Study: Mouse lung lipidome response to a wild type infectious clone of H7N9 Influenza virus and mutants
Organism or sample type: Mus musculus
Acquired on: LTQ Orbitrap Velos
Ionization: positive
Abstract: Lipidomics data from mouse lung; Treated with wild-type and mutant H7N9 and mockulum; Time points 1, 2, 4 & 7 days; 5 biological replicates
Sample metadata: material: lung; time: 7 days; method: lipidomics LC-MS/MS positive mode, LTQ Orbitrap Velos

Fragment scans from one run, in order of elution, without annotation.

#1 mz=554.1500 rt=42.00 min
  536.9028; 515
  535.5416; 44
  522.2958; 22
  509.5175; 38
  508.8784; 40
  505.0924; 495
  491.4140; 46
  255.2329; 30
  239.8814; 27
  239.0264; 706
  238.0360; 392
  237.0519; 999

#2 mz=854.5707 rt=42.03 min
  767.4548; 97
  753.4729; 41
  655.5031; 105
  487.2196; 79
  222.0124; 999
  207.9966; 43
  184.0722; 698
  124.9992; 29
  124.0362; 53
  120.9656; 217
  95.0853; 23

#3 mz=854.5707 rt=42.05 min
  836.6674; 212
  809.6643; 69
  794.5723; 38
  773.5929; 34
  769.6171; 39
  767.5282; 386
  760.6516; 41
  756.8158; 33
  753.5652; 999
  669.5967; 475
  655.6406; 209
  633.6265; 159
  610.7195; 137
  609.6985; 42
  588.4452; 89
  487.3610; 42
  221.9922; 514
  184.0074; 124

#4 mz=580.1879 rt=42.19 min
  563.4937; 92
  562.4557; 432
  561.4801; 121
  535.4617; 158
  522.4328; 52
  520.5329; 68
  517.4725; 86
  505.5589; 49
  503.1738; 78
  482.4213; 168
  476.3106; 52
  324.2417; 234
  323.1565; 999
  266.2177; 185
  265.2339; 123
  241.0542; 47
  240.2101; 83
  237.1314; 61

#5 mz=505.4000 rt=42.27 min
  496.9454; 63
  489.1062; 129
  488.4307; 252
  487.4326; 470
  469.3824; 182
  460.3468; 553
  459.3580; 93
  447.3093; 98
  445.3290; 99
  442.2974; 132
  417.1566; 161
  415.9689; 56
  343.0680; 66
  341.0829; 53
  284.0792; 86
  282.9984; 999
  282.0927; 300
  281.0407; 520

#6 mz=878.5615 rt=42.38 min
  860.6323; 52
  833.6279; 59
  815.6801; 28
  791.4955; 122
  767.5736; 26
  693.6123; 43
  634.6177; 241
  633.7380; 62
  568.4482; 33
  550.3436; 55
  386.3805; 29
  350.3306; 45
  183.9784; 999

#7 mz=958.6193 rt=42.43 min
  941.6520; 51
  940.9845; 119
  917.3907; 114
  900.7374; 103
  899.0546; 100
  876.5221; 65
  750.5288; 66
  654.4502; 83
  653.6158; 999
  652.6818; 178
  651.9098; 187
  637.6169; 54
  599.6524; 73
  578.0594; 72
  536.3051; 59
  460.2890; 74
  363.0968; 63
  287.0377; 167

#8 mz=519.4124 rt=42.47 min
  510.7173; 74
  503.2420; 55
  502.5162; 114
  501.5289; 887
  500.6013; 999
  489.7397; 81
  475.4171; 47
  474.3824; 230
  456.3648; 50
  415.9812; 68
  415.1313; 108
  393.3004; 59
  392.2233; 57
  387.3747; 57
  324.9458; 47
  280.3054; 55
  197.0429; 48
  163.1086; 66

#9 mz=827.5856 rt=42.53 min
  644.4696; 34
  324.2880; 39
  279.2666; 108
  203.1784; 21
  184.0722; 123
  146.9811; 22
  135.1160; 31
  121.1006; 37
  119.0849; 29
  109.1007; 27
  102.0545; 999
  97.0643; 27
  95.0851; 41
  93.0695; 25

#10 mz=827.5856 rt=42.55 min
  827.5760; 63
  809.6617; 53
  782.5958; 258
  781.7833; 34
  768.5568; 62
  767.5367; 82
  584.2399; 47
  583.5591; 999
  542.3435; 289
  496.3274; 64
  441.2880; 31
  361.3174; 149
  324.3353; 282
  269.2296; 25

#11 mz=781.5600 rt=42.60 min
  764.7864; 21
  763.6256; 317
  762.8677; 45
  723.7291; 49
  718.8142; 39
  707.5863; 22
  640.6609; 75
  627.4548; 25
  551.5701; 78
  542.9043; 24
  519.5403; 21
  477.4555; 28
  361.2737; 60
  341.3140; 42
  269.2869; 29
  231.0534; 39
  184.9980; 156
  184.0177; 999

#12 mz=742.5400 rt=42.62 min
  725.5253; 184
  724.6132; 372
  698.4949; 75
  697.4908; 692
  696.5442; 109
  684.5482; 49
  683.4717; 670
  682.5247; 59
  679.6110; 135
  661.4800; 87
  649.4413; 99
  648.3988; 49
  633.5464; 121
  601.5726; 726
  524.4060; 60
  477.3842; 62
  260.1595; 47
  184.0625; 999

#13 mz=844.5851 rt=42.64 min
  826.5582; 394
  785.4655; 65
  784.5156; 199
  781.6185; 95
  763.5714; 138
  743.4713; 55
  659.6146; 775
  657.6278; 56
  645.5779; 85
  627.6451; 237
  626.4369; 193
  620.3033; 173
  605.6201; 102
  600.7001; 56
  551.5791; 999
  498.3293; 51
  341.3777; 56
  184.0781; 67

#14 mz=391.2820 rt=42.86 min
  373.3700; 93
  346.2607; 22
  279.8265; 53
  279.1320; 999
  261.0925; 207
  260.0942; 26
  233.1053; 26
  167.0353; 194
  148.9785; 957
  113.0838; 370

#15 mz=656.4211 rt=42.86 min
  611.3607; 155
  555.2988; 665
  499.2366; 999
  443.1740; 51

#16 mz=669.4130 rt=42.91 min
  651.5936; 776
  650.8754; 528
  624.5330; 999
  613.4004; 911
  612.7751; 240
  611.4922; 833
  606.6699; 353
  605.7030; 265
  587.5798; 290
  571.6072; 771
  564.2221; 674
  545.5543; 359
  544.6244; 327
  484.4799; 580
  445.2649; 252
  432.1272; 272
  431.2509; 218
  341.2990; 241

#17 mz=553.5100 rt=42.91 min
  536.1852; 46
  535.5535; 65
  508.5143; 36
  504.0896; 58
  313.2958; 34
  241.1822; 218
  240.2042; 999
  239.1790; 870
  222.2603; 62
  221.1559; 100
  166.1773; 34
  165.1352; 50
  139.1755; 35
  138.0766; 64
  137.0380; 121
  125.1270; 62
  124.1102; 42
  123.1631; 122

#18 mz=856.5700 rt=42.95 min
  838.6584; 36
  769.5328; 35
  671.5742; 347
  186.0160; 82
  185.0142; 253
  184.0035; 999

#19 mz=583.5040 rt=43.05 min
  565.5543; 654
  547.5939; 97
  538.5338; 65
  534.1497; 423
  509.5571; 219
  491.5327; 326
  425.4797; 84
  301.3106; 66
  287.2470; 65
  285.2800; 224
  281.2453; 70
  279.2640; 999
  271.2685; 80
  269.2269; 286
  267.1917; 76
  238.0991; 67
  237.0912; 88
  203.1650; 117

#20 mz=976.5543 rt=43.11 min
  958.5906; 506
  954.7500; 105
  913.6990; 153
  835.4884; 120
  826.8035; 86
  806.6023; 118
  732.2904; 85
  716.6735; 194
  700.4561; 95
  697.0338; 148
  633.5276; 133
  627.5687; 203
  583.5535; 999
  553.2687; 112
  542.3944; 135
  537.4095; 165
  476.4516; 215
  394.0972; 167

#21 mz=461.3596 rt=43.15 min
  443.4703; 21
  429.4283; 23
  321.1848; 194
  307.1905; 172
  303.1222; 916
  289.1116; 999
  287.9425; 38
  155.1019; 525
  148.9923; 104
  141.0979; 671
  113.0851; 80
  99.1145; 283
  85.1212; 224

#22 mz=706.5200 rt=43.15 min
  186.0766; 117
  185.0759; 250
  184.0722; 999
  124.9992; 64

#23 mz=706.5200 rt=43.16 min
  186.0170; 143
  185.0240; 297
  184.0504; 999

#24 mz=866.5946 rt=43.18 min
  848.6630; 426
  830.8934; 156
  808.5928; 78
  807.7106; 55
  803.4537; 153
  790.4865; 75
  768.4205; 54
  765.5884; 206
  726.6062; 74
  681.6268; 999
  659.6846; 53
  655.2310; 64
  622.6223; 90
  609.6332; 473
  578.4740; 81
  283.1861; 54
  281.3156; 52
  258.0474; 395

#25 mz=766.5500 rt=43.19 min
  766.5564; 35
  625.5194; 44
  511.2389; 22
  198.9729; 238
  184.0721; 999
  100.1118; 23

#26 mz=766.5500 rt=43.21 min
  749.5807; 335
  748.5745; 406
  707.5151; 218
  703.6636; 128
  693.5861; 109
  685.6730; 93
  643.6536; 87
  625.6025; 919
  613.6145; 290
  611.4862; 114
  594.6099; 149
  549.6160; 130
  511.3981; 384
  489.3810; 87
  403.3776; 110
  364.3169; 72
  198.9475; 999
  183.9982; 444

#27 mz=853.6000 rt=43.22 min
  853.5978; 32
  835.7224; 37
  808.6852; 210
  808.0356; 65
  793.6141; 23
  668.7433; 21
  609.5298; 999
  568.2446; 144
  542.3235; 133
  522.4579; 37
  496.3044; 34
  467.3412; 21
  387.2723; 59
  361.3665; 44
  350.2661; 153
  324.2825; 164
  269.3247; 25

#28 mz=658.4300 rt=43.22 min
  613.3680; 147
  612.3635; 24
  557.3054; 634
  556.3019; 192
  501.2433; 999
  500.2399; 584
  499.2365; 92
  445.1813; 44
  444.1769; 39

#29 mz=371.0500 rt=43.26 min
  355.1608; 92
  354.0968; 27
  353.0991; 217
  352.3181; 48
  328.9863; 999
  326.2360; 27
  325.2979; 39
  313.1093; 20
  311.0428; 91
  294.9781; 147
  269.0427; 35
  259.1290; 315
  241.1911; 82
  203.0924; 24
  194.9714; 229
  146.9537; 90
  129.0961; 112

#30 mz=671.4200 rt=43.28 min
  653.6711; 999
  652.7208; 225
  627.3094; 113
  626.6044; 470
  625.9113; 366
  614.6697; 125
  613.3694; 330
  612.4166; 858
  611.4430; 205
  608.5984; 216
  607.7128; 275
  594.3163; 129
  590.5336; 208
  573.5546; 332
  572.4909; 140
  556.5524; 122
  429.2484; 139
  184.0061; 191

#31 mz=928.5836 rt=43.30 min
  911.6869; 219
  910.8074; 999
  894.6002; 124
  884.8033; 161
  870.6465; 372
  868.5287; 647
  844.8674; 113
  840.7750; 132
  790.4576; 123
  752.6334; 244
  743.6776; 119
  725.5181; 161
  713.6382; 199
  668.7258; 196
  623.6290; 364
  600.3984; 120
  564.4026; 111
  441.4266; 123

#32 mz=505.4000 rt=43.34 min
  489.0706; 98
  488.2377; 524
  487.2287; 999
  460.3152; 867
  459.3138; 97
  449.3776; 89
  447.3475; 110
  442.3264; 243
  429.5001; 122
  417.1837; 240
  416.4500; 128
  365.0593; 105
  343.0777; 213
  284.1670; 114
  283.0110; 971
  282.1007; 162
  281.0487; 698
  221.0806; 131

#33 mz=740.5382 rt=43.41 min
  723.5951; 150
  722.5858; 343
  695.5249; 999
  677.6073; 69
  659.6523; 70
  647.4850; 188
  642.7083; 65
  604.7294; 117
  599.5341; 310
  568.6519; 130
  565.8577; 98
  480.6554; 68
  478.2510; 64
  404.3787; 71
  377.3853; 107
  364.4052; 85
  320.3894; 61
  184.1564; 108

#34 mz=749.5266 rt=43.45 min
  731.7434; 536
  704.8267; 95
  691.5128; 368
  690.8470; 313
  689.7477; 104
  686.6908; 105
  623.3132; 86
  578.5815; 573
  577.6022; 876
  576.5181; 392
  564.5507; 285
  489.3456; 91
  475.1283; 70
  391.2736; 70
  390.3227; 113
  364.3906; 112
  185.0031; 243
  184.0233; 999

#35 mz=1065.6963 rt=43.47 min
  1047.9698; 999
  1033.6367; 147
  1020.8931; 151
  1007.8331; 169
  971.3590; 139
  951.0714; 161
  929.7338; 122
  863.7955; 125
  862.7880; 166
  846.8531; 172
  837.4772; 133
  832.7264; 172
  684.7889; 182
  599.5314; 155
  543.5862; 131
  522.5549; 257
  521.6703; 127
  420.8517; 115

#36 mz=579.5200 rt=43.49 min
  561.5349; 107
  505.5574; 277
  504.6110; 105
  323.2642; 258
  322.2993; 339
  321.2933; 188
  267.2215; 513
  266.2356; 999
  265.2198; 763
  249.1451; 115
  248.1976; 173
  247.1728; 142
  241.2216; 197
  240.2133; 573
  239.2070; 403
  151.1700; 108
  135.0399; 110
  123.0957; 98

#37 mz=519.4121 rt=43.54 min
  503.2950; 126
  502.4682; 153
  501.5915; 999
  500.6745; 198
  474.4234; 386
  473.3576; 93
  461.5055; 103
  460.5365; 56
  459.3557; 85
  456.3702; 147
  420.4153; 106
  416.1164; 80
  415.0370; 271
  297.0776; 120
  281.0774; 122
  235.1703; 63
  163.0578; 161
  151.0680; 58

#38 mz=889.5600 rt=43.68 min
  871.6113; 90
  831.5533; 29
  704.7206; 138
  630.5623; 32
  629.5746; 999
  628.6196; 311
  627.5214; 219
  344.1880; 32
  343.3569; 36
  342.2651; 45
  341.3903; 40
  270.2472; 26
  269.1520; 34

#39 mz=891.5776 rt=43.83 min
  873.7323; 999
  872.9949; 211
  831.6322; 243
  815.7770; 186
  809.5845; 345
  799.6840; 444
  794.6923; 265
  706.6943; 505
  631.5842; 383
  630.5610; 416
  629.7289; 330
  628.6984; 961
  625.4800; 200
  603.5295; 441
  578.5620; 291
  577.6467; 210
  564.4485; 342
  219.0945; 820

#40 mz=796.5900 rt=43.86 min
  625.5720; 193
  580.1912; 40
  579.5405; 999
  578.5997; 348
  577.6102; 170

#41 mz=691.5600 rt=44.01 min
  186.0766; 132
  185.0761; 264
  184.0723; 999
  124.9992; 30

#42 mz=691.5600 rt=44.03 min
  673.5939; 171
  672.6412; 21
  522.5474; 24
  185.9625; 127
  184.9875; 325
  183.9955; 999

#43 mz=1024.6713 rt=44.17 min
  1007.7377; 49
  1006.8386; 999
  1003.3044; 33
  980.8643; 45
  965.5837; 54
  964.6127; 33
  841.6135; 39
  777.7631; 44
  775.5114; 41
  682.6301; 40
  613.7874; 31
  609.6313; 43
  538.4751; 31
  520.5479; 270
  490.3017; 34
  418.3555; 41
  374.1910; 40
  319.1489; 40

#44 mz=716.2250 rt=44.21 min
  681.2397; 449
  680.2878; 21
  667.0853; 799
  665.6012; 25
  651.2504; 72
  519.1378; 63
  503.2613; 23
  445.1034; 493
  429.9248; 29
  429.1085; 999
  371.1053; 266
  355.0909; 190
  341.0757; 40
  297.0411; 75
  281.0844; 75
  223.1148; 35
  183.9842; 196

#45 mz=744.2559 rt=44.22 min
  726.6453; 24
  688.4153; 53
  684.5188; 33
  681.2092; 327
  667.2244; 296
  666.4274; 37
  651.1821; 57
  525.4198; 31
  519.1865; 49
  445.1177; 417
  429.0803; 999
  371.0639; 247
  355.0565; 255
  341.0714; 47
  297.0522; 64
  281.0023; 84
  222.9993; 25
  184.0800; 108

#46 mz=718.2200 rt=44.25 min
  683.1466; 630
  669.0507; 999
  653.0352; 136
  520.9895; 97
  447.0758; 372
  446.1133; 100
  445.1859; 139
  431.1133; 708
  430.1475; 286
  429.0837; 288
  373.0882; 169
  372.1768; 71
  371.0956; 125
  357.0345; 130
  356.1056; 61
  355.1567; 89
  297.0589; 51
  183.9686; 200

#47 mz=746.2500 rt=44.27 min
  729.4905; 101
  728.5488; 197
  683.2574; 377
  669.2231; 533
  575.5447; 445
  447.1289; 347
  446.0735; 89
  445.0742; 181
  431.0705; 999
  430.0707; 383
  429.0866; 453
  373.0965; 194
  372.2054; 119
  371.2032; 163
  357.0558; 178
  356.0593; 127
  355.0608; 157
  184.0126; 326

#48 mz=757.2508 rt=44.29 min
  577.4964; 40
  186.0765; 135
  185.0759; 230
  184.0722; 999
  146.9799; 23
  124.9993; 33

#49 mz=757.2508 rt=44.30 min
  739.6256; 125
  738.6783; 71
  713.5732; 24
  712.6267; 48
  711.7567; 26
  698.5607; 140
  697.6234; 178
  696.9893; 21
  693.7579; 29
  681.6910; 21
  675.6290; 20
  615.6465; 30
  566.6284; 23
  539.3836; 25
  481.4803; 26
  186.0263; 151
  185.0359; 260
  184.0163; 999

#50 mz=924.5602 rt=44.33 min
  907.6915; 180
  906.6302; 999
  880.1490; 308
  864.4099; 206
  862.7032; 177
  843.8126; 154
  830.7375; 188
  804.2853; 235
  752.7151; 279
  682.6106; 233
  668.6521; 166
  664.5244; 477
  659.8124; 219
  653.7231; 911
  652.6247; 420
  617.4343; 192
  606.4561; 224
  373.1561; 163

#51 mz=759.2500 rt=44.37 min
  741.3855; 104
  700.5021; 46
  685.2410; 28
  660.8943; 27
  577.5347; 35
  504.1539; 197
  503.0925; 121
  430.1919; 148
  429.0143; 84
  416.1302; 28
  414.9745; 41
  355.0011; 38
  342.1906; 28
  341.0159; 40
  282.0896; 140
  281.0376; 135
  185.0984; 62
  183.9725; 999

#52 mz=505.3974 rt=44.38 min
  496.9818; 133
  489.2473; 109
  488.4073; 298
  487.4211; 999
  463.5689; 53
  461.1733; 53
  460.3231; 455
  459.4883; 86
  447.3690; 81
  445.2022; 150
  442.4210; 145
  431.1512; 74
  417.1110; 161
  401.1042; 52
  344.2088; 67
  283.1599; 140
  281.8669; 47
  281.1012; 137

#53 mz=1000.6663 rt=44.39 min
  983.7507; 144
  982.9258; 999
  969.2115; 136
  955.7373; 224
  954.5298; 179
  951.7123; 193
  946.7211; 180
  908.6128; 232
  841.7235; 169
  835.3026; 257
  826.7200; 154
  815.7709; 293
  755.4381; 286
  702.6925; 176
  542.4407; 223
  495.4221; 133
  419.2803; 127
  378.3192; 165

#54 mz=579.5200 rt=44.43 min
  505.5859; 191
  504.6664; 70
  323.3748; 111
  322.3828; 137
  321.3158; 88
  267.2524; 375
  266.2509; 999
  265.2454; 669
  248.2288; 200
  247.2416; 156
  241.2485; 180
  240.2126; 371
  239.2678; 320
  151.1068; 71
  137.0827; 72
  136.0838; 53
  135.0504; 83
  123.1007; 49

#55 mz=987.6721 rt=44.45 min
  929.7155; 45
  828.6354; 156
  799.6040; 587
  787.5551; 93
  783.6121; 504
  767.6237; 106
  743.5253; 85
  686.5145; 38
  628.6873; 117
  627.6539; 35
  624.4570; 999
  580.4799; 22
  579.4733; 80
  574.3140; 22
  564.3022; 135
  362.1539; 134
  346.2522; 27
  219.2033; 91

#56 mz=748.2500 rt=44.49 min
  729.6615; 154
  685.2864; 647
  671.2527; 846
  670.6261; 165
  655.1726; 182
  496.3799; 539
  449.2145; 333
  448.2661; 289
  447.2139; 215
  433.0898; 879
  432.2144; 487
  431.2473; 881
  430.1405; 168
  373.2339; 249
  372.2852; 194
  358.1285; 202
  357.1434; 301
  184.0738; 999

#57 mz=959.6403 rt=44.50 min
  941.6935; 517
  939.0581; 511
  924.6006; 127
  914.6366; 154
  899.7021; 363
  872.4490; 203
  802.7169; 140
  787.7290; 152
  743.8540; 161
  699.5093; 220
  654.6873; 999
  653.6898; 321
  627.4861; 130
  624.4490; 128
  552.4373; 129
  525.3313; 132
  470.6871; 178
  381.0942; 141

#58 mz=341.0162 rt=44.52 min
  326.0464; 156
  324.9572; 975
  323.2701; 421
  305.3649; 153
  285.2961; 999
  281.3407; 172
  267.3163; 490
  265.2869; 165
  201.2118; 65
  177.0639; 63
  139.1674; 69
  137.0545; 143
  134.9531; 56
  125.1395; 78
  123.1464; 247
  121.1247; 74
  95.0771; 351
  83.0976; 178

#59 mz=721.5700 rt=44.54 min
  186.0767; 103
  185.0760; 239
  184.0724; 999

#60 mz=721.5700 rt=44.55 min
  703.6516; 241
  672.2880; 20
  186.0078; 110
  185.0418; 271
  184.0112; 999

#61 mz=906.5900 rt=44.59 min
  889.6594; 285
  888.6302; 374
  848.6537; 999
  826.8785; 99
  825.8964; 186
  721.8474; 111
  662.6768; 111
  654.7179; 106
  651.7765; 148
  646.5045; 174
  623.7966; 112
  607.4650; 117
  601.5891; 120
  576.8425; 146
  564.0601; 124
  429.1438; 583
  355.0335; 439
  341.1389; 100

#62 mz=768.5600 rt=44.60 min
  750.6093; 43
  709.4835; 146
  705.5393; 27
  627.5929; 213
  552.4896; 23
  551.5572; 999
  184.0141; 81

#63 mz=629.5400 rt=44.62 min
  344.1969; 35
  343.3091; 503
  342.3078; 999
  341.2839; 603
  271.2108; 22
  270.2027; 58
  269.1935; 56
  204.1656; 31
  203.1566; 26

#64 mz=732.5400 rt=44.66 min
  186.0002; 108
  184.9883; 266
  183.9955; 999

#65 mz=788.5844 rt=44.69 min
  770.5793; 59
  730.5553; 193
  647.5571; 652
  616.5619; 24
  604.3961; 22
  603.5469; 999
  184.0052; 82

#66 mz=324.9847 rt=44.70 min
  308.2054; 156
  307.2619; 999
  306.2349; 175
  293.3011; 47
  289.1649; 339
  282.1638; 114
  279.2244; 241
  269.1435; 80
  268.2253; 66
  267.2448; 185
  265.2605; 201
  249.2017; 55
  237.1887; 73
  233.1974; 87
  209.2178; 70
  167.1730; 74
  127.0090; 52
  123.1041; 79

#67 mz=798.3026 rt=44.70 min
  626.5157; 44
  625.4999; 40
  604.5349; 58
  603.5309; 139
  265.2523; 21
  222.0136; 44
  195.0017; 938
  185.0761; 75
  184.0723; 999
  104.1065; 29
  100.1117; 85

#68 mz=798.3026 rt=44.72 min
  780.7153; 258
  779.6652; 276
  739.6644; 66
  738.6077; 79
  656.7120; 79
  626.6189; 456
  625.5765; 712
  613.5918; 518
  604.5585; 164
  603.5894; 999
  581.5731; 188
  580.6111; 522
  579.5957; 313
  578.5588; 184
  577.6168; 97
  221.9548; 66
  194.9741; 536
  184.0049; 314

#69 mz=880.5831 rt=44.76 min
  862.5348; 158
  835.3921; 83
  822.6127; 999
  820.6455; 35
  817.7096; 27
  799.9003; 23
  795.6345; 29
  794.6030; 90
  793.5458; 551
  695.6599; 49
  652.5582; 25
  651.5784; 21
  636.7017; 151
  627.6560; 24
  607.5673; 21
  577.5904; 28
  568.3769; 35
  183.9799; 421

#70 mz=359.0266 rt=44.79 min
  343.0732; 107
  342.2541; 179
  341.2253; 999
  331.2485; 128
  317.1377; 271
  316.1906; 171
  314.1406; 826
  313.1935; 175
  299.2417; 118
  296.1289; 171
  295.1492; 136
  285.2632; 117
  283.2491; 99
  271.0384; 187
  246.1371; 202
  197.0948; 165
  191.1057; 107
  141.1577; 93

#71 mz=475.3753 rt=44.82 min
  457.3688; 197
  430.1473; 87
  419.3137; 170
  339.3317; 301
  335.2053; 373
  321.1882; 350
  317.1365; 632
  307.1748; 639
  303.0706; 826
  289.1435; 999
  169.0475; 327
  167.0876; 114
  155.0621; 503
  148.9585; 170
  141.0482; 736
  113.0645; 283
  99.1012; 420
  85.1077; 319

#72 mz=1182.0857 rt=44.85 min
  1164.9788; 999
  1162.6792; 31
  701.0616; 669
  673.1653; 192
  601.7610; 30
  601.0651; 495
  600.2263; 26
  573.1107; 143

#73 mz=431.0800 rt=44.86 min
  431.0852; 235
  361.0244; 999
  360.0276; 250
  359.0270; 208
  344.9925; 22
  343.0141; 614
  342.0171; 155
  341.0163; 130
  326.9831; 32
  227.0381; 23
  225.0416; 33
  208.9519; 29
  169.0512; 22
  167.0547; 54
  151.0408; 86
  150.0432; 43
  149.0442; 280
  98.9838; 86

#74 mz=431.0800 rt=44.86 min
  360.9755; 30
  343.0132; 999
  342.0456; 318
  341.0561; 226
  320.9797; 33
